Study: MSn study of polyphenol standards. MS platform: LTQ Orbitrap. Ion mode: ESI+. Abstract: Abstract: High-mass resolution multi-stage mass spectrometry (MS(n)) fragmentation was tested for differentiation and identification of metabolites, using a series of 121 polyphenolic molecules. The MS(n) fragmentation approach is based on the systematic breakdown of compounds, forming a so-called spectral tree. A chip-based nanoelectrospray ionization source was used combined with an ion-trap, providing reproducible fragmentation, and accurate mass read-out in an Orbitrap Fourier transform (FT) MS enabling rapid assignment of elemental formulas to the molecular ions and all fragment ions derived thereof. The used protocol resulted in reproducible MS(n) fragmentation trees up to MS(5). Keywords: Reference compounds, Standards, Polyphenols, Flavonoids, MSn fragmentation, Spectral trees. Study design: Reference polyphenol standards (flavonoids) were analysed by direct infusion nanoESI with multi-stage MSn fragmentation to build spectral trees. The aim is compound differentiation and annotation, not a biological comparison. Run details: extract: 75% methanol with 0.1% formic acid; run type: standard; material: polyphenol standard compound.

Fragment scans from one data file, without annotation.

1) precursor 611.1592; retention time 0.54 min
266.999:4 303.050:100 355.070:63 356.070:13 465.103:34 474.941:11 578.852:6 592.758:12 592.777:13 593.750:5

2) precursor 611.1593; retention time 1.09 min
266.999:5 303.050:100 355.070:68 356.070:14 465.103:31 474.940:10 526.419:5 578.851:5 592.757:13 592.775:14

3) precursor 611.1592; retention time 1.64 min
303.050:100 355.070:70 356.070:15 465.103:34 474.941:9 526.414:8 578.852:5 592.754:12 592.775:12 593.749:5
